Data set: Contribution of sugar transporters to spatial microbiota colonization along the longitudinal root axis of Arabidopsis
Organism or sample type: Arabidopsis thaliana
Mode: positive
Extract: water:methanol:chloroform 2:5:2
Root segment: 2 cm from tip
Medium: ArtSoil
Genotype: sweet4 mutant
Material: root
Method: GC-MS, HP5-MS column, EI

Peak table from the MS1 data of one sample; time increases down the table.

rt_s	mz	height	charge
814	90.0	2.1e3	-
814	329.1	2.0e3	-
814	151.0	1.6e3	-
814	82.0	1.4e3	-
814	201.0	1.3e3	-
814	165.0	1.3e3	-
814	68.0	1.2e3	-
814	231.1	6.1e3	-
814	243.1	5.6e3	-
814	291.1	5.6e3	-
814	220.1	4.4e3	-
814	150.0	3.5e3	-
814	345.1	3.4e3	-
814	135.0	3.3e3	-
814	185.0	2.0e3	-
814	187.0	1.5e3	-
814	170.0	1.4e3	-
814	95.0	1.3e3	-
814	223.0	1.2e3	-
814	121.0	1.2e3	-
814	175.0	1.6e3	-
814	163.0	2.9e3	-
814	215.1	2.1e3	-
814	271.1	1.8e3	-
814	177.0	1.5e3	-
814	109.0	1.1e3	-
814	143.0	5.1e3	-
814	169.0	4.9e3	-
814	317.1	2.8e3	-
814	346.1	2.6e3	-
814	318.1	2.1e3	-
814	81.0	2.0e3	-
815	332.1	2.1e3	-
815	111.0	1.2e3	-
815	331.1	5.2e3	-
815	270.0	1.2e3	-
815	269.0	1.3e3	-
817	333.1	4.0e3	1
817	277.1	2.7e3	1
817	307.1	4.1e3	1
818	161.0	1.2e3	-
821	140.0	1.6e3	-
821	317.1	6.4e3	1
821	221.1	5.1e3	-
821	201.1	4.8e3	1
821	97.0	2.6e3	-
821	152.0	2.4e3	-
821	83.1	2.0e3	-
821	199.0	1.6e3	-
821	222.0	1.5e3	-
821	111.0	1.3e3	-
821	251.0	3.4e3	1
821	247.1	3.3e3	1
821	104.0	2.1e3	-
821	310.1	1.2e3	1
822	188.0	1.6e3	-
822	299.0	1.7e3	-
824	331.0	2.0e3	-
824	334.1	1.5e3	-
824	190.0	1.2e3	-
825	103.0	1.1e4	-
825	293.1	8.0e3	-
825	307.1	5.4e3	1
825	305.1	4.5e3	1
825	204.0	3.8e3	-
825	333.1	3.6e3	-
825	276.0	2.0e3	-
825	205.1	5.2e3	-
825	189.0	3.9e3	-
825	294.1	3.7e3	-
825	277.1	3.2e3	-
825	278.1	1.6e3	-
825	206.0	1.3e3	-
829	63.0	1.5e3	-
829	94.0	5.9e3	-
829	92.0	2.4e3	-
829	91.1	1.0e4	-
829	93.0	8.8e3	-
829	107.0	6.2e3	-
829	65.1	5.9e3	-
829	64.0	1.2e3	-
830	119.0	4.3e3	-
830	128.1	8.8e3	-
830	218.0	1.9e3	-
830	216.0	1.5e3	-
830	346.1	1.1e3	-
831	244.1	7.5e3	1
831	258.1	4.7e3	1
831	172.0	2.8e3	-
831	156.0	2.3e3	-
831	82.0	1.7e3	-
831	219.0	1.4e3	-
831	392.1	1.3e3	1
831	68.0	1.2e3	-
831	451.1	1.2e3	1
831	186.0	1.4e3	-
831	154.0	1.4e3	-
832	205.1	4.6e3	-
832	255.0	1.5e3	-
832	206.0	2.0e3	-
833	417.0	1.1e3	-
833	295.1	8.6e3	1
833	265.0	3.4e3	-
833	460.0	3.0e3	-
833	477.0	2.3e3	-
833	384.9	2.2e3	-
833	145.0	2.2e3	-
833	279.0	1.7e3	-
833	325.0	7.1e3	1
833	326.9	4.6e3	1
833	415.0	3.4e3	1
833	193.0	2.5e3	-
833	339.9	1.2e3	-
833	491.1	1.1e3	-
833	267.0	9.2e3	1
833	475.0	6.2e3	1
833	459.0	5.7e3	-
833	489.1	2.5e3	-
833	224.1	2.4e3	-
833	461.0	2.4e3	-
833	339.0	2.1e3	-
833	413.0	2.1e3	-
833	250.9	1.9e3	-
833	399.0	1.6e3	-
834	248.9	2.0e3	1
834	490.1	1.7e3	-
835	118.1	4.5e3	-
835	299.0	2.3e3	1
835	246.1	2.7e3	-
835	270.0	1.8e3	-
835	230.0	1.5e3	-
835	227.0	1.4e3	-
836	305.0	1.3e3	-
836	140.0	2.0e3	-
837	193.0	2.6e3	-
837	370.1	1.2e3	1
838	142.0	2.1e3	-
838	174.0	1.3e3	-
838	191.1	6.5e3	1
838	199.0	1.1e3	-
839	175.0	1.2e3	-
839	171.0	1.4e3	-
839	157.0	1.9e3	-
840	219.0	1.5e3	-
840	333.1	5.0e3	1
840	292.1	3.5e3	-
840	129.0	6.1e3	-
840	67.0	3.8e3	-
840	143.0	3.6e3	-
840	319.1	2.2e3	-
840	215.0	2.1e3	-
840	259.0	2.0e3	1
840	190.0	1.6e3	-
840	245.0	1.6e3	-
840	111.0	1.2e3	-
841	211.0	1.1e4	1
841	465.2	8.5e3	1
841	257.0	7.7e3	-
841	183.0	7.1e3	-
841	305.1	6.5e3	1
841	221.1	5.4e3	1
841	231.1	4.0e3	-
841	285.0	2.7e3	1
841	258.1	2.4e3	-
841	185.0	2.3e3	-
841	303.1	2.1e3	-
841	301.0	1.9e3	-
841	232.1	1.5e3	-
841	163.0	1.5e3	-
841	141.0	1.4e3	-
841	99.0	1.4e3	-
841	331.1	1.2e3	-
841	229.0	2.3e3	-
841	200.9	1.1e3	-
844	242.2	3.0e3	-
845	346.2	2.1e3	-
845	144.0	1.8e3	-
845	160.1	6.8e3	1
845	116.0	2.6e3	-
845	201.0	1.9e3	-
845	257.1	1.9e3	-
845	98.0	1.9e3	-
845	300.2	1.3e3	-
845	132.0	9.7e3	-
845	129.0	7.0e3	-
845	145.0	5.2e3	-
845	262.1	2.1e3	1
845	256.1	1.7e3	-
845	112.0	1.2e3	-
845	146.1	4.2e3	-
845	95.0	1.6e3	-
845	331.0	1.2e3	-
845	154.0	1.2e3	-
845	230.0	1.3e3	-
846	217.1	9.6e3	-
846	218.0	3.3e3	-
846	204.0	2.5e3	-
846	191.0	3.9e3	-
846	91.0	2.9e3	-
846	192.0	2.0e3	-
846	223.1	1.2e3	-
846	179.0	5.1e3	-
846	193.0	3.1e3	-
846	178.0	3.0e3	-
846	96.0	2.4e3	-
846	165.0	1.8e3	-
846	111.0	1.7e3	-
846	167.0	1.2e3	-
846	194.1	6.3e3	-
846	119.0	5.2e3	-
846	195.0	2.0e3	-
846	180.0	1.4e3	-
846	190.0	1.3e3	-
846	103.9	1.3e3	-
847	219.0	2.5e3	-
847	203.0	1.2e3	-
847	189.0	2.6e3	-
847	277.1	1.3e3	-
847	333.1	6.0e3	1
847	292.1	5.9e3	1
847	231.1	1.5e3	-
847	305.1	2.0e3	1
849	146.1	4.1e3	-
852	174.0	1.3e3	-
852	173.0	1.7e3	-
852	316.1	2.1e3	1
856	379.1	1.5e3	1
856	141.0	1.2e3	-
857	198.0	1.3e3	-
857	87.9	1.2e3	-
857	210.9	1.2e3	-
857	285.0	1.2e3	-
857	116.0	7.9e3	-
857	163.1	4.1e3	-
857	142.0	3.1e3	-
857	104.0	2.6e3	-
857	304.0	2.0e3	-
857	391.1	1.8e3	-
857	300.0	1.6e3	-
857	169.0	1.5e3	-
857	303.1	1.5e3	-
857	161.0	1.4e3	-
857	286.0	1.4e3	-
857	151.0	1.3e3	-
857	176.0	8.2e3	-
857	72.1	7.9e3	-
857	172.1	7.4e3	-
857	146.1	6.8e3	-
857	191.0	6.7e3	-
857	205.1	6.6e3	-
857	156.0	6.0e3	-
857	218.1	5.4e3	-
857	258.0	4.9e3	-
857	257.0	4.4e3	-
857	214.0	4.1e3	-
857	113.0	3.4e3	-
857	200.0	3.4e3	-
857	190.0	3.3e3	-
857	102.0	3.2e3	-
857	83.0	3.2e3	-
857	86.0	3.2e3	-
857	216.0	3.2e3	-
857	228.0	3.1e3	-
857	215.0	3.0e3	-
857	99.0	2.9e3	-
857	272.1	2.9e3	-
857	219.0	2.9e3	-
857	61.0	2.8e3	-
857	85.0	2.6e3	-
857	378.1	2.6e3	-
857	203.0	2.3e3	-
857	229.0	2.3e3	-
857	84.0	2.3e3	-
857	177.0	2.2e3	-
857	261.1	2.2e3	-
857	226.0	2.1e3	-
857	186.0	2.0e3	-
857	346.1	1.9e3	-
857	201.0	1.9e3	-
857	114.0	1.8e3	-
857	183.0	1.8e3	-
857	260.0	1.6e3	-
857	301.0	1.6e3	-
857	262.0	1.5e3	-
857	274.0	1.4e3	-
857	242.0	1.4e3	-
857	111.0	1.4e3	-
857	362.1	1.4e3	-
857	392.1	1.3e3	1
857	140.0	1.3e3	-
857	168.0	1.3e3	-
857	333.0	1.2e3	-
857	101.0	1.1e4	-
857	247.1	9.8e3	1
857	189.0	8.8e3	-
857	204.0	6.5e3	-
857	264.1	5.0e3	-
857	230.1	4.6e3	-
857	288.1	4.6e3	1
857	244.1	4.0e3	-
857	135.0	3.4e3	-
857	332.1	2.8e3	-
857	406.2	2.6e3	1
857	234.0	2.6e3	-
857	66.9	2.1e3	-
857	128.0	2.1e3	-
857	206.1	2.1e3	-
857	422.1	2.1e3	1
857	256.0	2.1e3	-
857	192.0	1.9e3	-
857	259.0	1.9e3	-
857	155.0	1.7e3	-
857	170.0	1.6e3	-
857	171.0	1.6e3	-
857	265.0	1.6e3	-
857	331.0	1.5e3	-
857	98.0	1.4e3	-
857	302.1	1.4e3	-
857	154.0	1.3e3	-
857	202.0	1.3e3	-
857	68.0	1.2e3	-
857	111.9	1.2e3	-
857	235.1	1.2e3	-
857	187.0	1.2e3	-
857	185.0	1.2e3	-
857	188.0	4.1e3	-
857	347.1	1.9e3	-
857	273.0	1.6e3	-
857	305.1	1.3e3	-
859	275.0	2.1e3	-
859	210.9	1.3e3	-
859	160.0	1.7e3	-
860	308.1	1.3e3	1
862	264.1	6.6e3	1
862	279.1	1.7e3	-
863	223.0	1.3e3	-
863	222.0	2.4e3	-
863	295.1	3.0e3	1
863	159.0	1.6e3	-
863	221.1	8.7e3	-
863	281.0	3.6e3	1
863	242.0	3.0e3	-
863	271.1	1.6e3	-
863	369.1	1.2e3	-
863	270.1	1.4e3	-
864	335.1	2.9e3	1
864	243.0	2.3e3	-
864	307.1	1.3e3	-
864	206.0	1.4e3	-
864	204.1	7.8e3	-
864	191.0	5.4e3	-
864	192.0	1.3e3	-
865	249.0	3.3e3	-
865	345.1	2.8e3	1
865	255.0	1.6e3	-
865	310.9	1.4e3	-
866	195.0	1.3e3	-
866	156.0	9.0e3	-
866	343.1	3.1e3	1
866	253.0	2.5e3	-
866	187.0	1.7e3	-
866	203.0	1.5e3	-
866	389.0	1.1e3	1
866	155.0	2.0e3	-
866	227.1	3.1e3	-
866	84.0	2.9e3	-
866	172.0	1.6e3	-
866	202.1	2.1e3	-
867	170.0	1.3e3	-
868	110.0	2.0e3	-
869	179.0	1.5e3	-
870	258.0	2.4e3	-
870	247.1	1.8e3	-
870	176.0	1.6e3	-
870	129.0	9.2e3	-
870	245.1	8.1e3	-
870	246.1	3.9e3	-
870	231.0	3.0e3	-
870	172.0	2.4e3	-
870	244.0	1.5e3	-
870	89.0	4.3e3	-
870	288.1	1.9e3	1
871	204.1	4.4e3	-
871	66.9	2.3e3	-
872	277.1	4.4e3	-
872	364.1	2.6e3	-
872	201.0	1.8e3	-
872	242.0	1.4e3	-
872	263.1	1.7e3	-
872	278.1	1.6e3	-
872	202.0	1.2e3	-
872	335.1	3.0e3	1
875	365.1	3.6e3	1
875	345.1	1.8e3	-
875	361.1	1.5e3	1
875	219.1	1.1e4	-
875	247.1	9.7e3	1
875	220.1	5.0e3	-
875	306.1	2.7e3	-
875	163.0	1.7e3	-
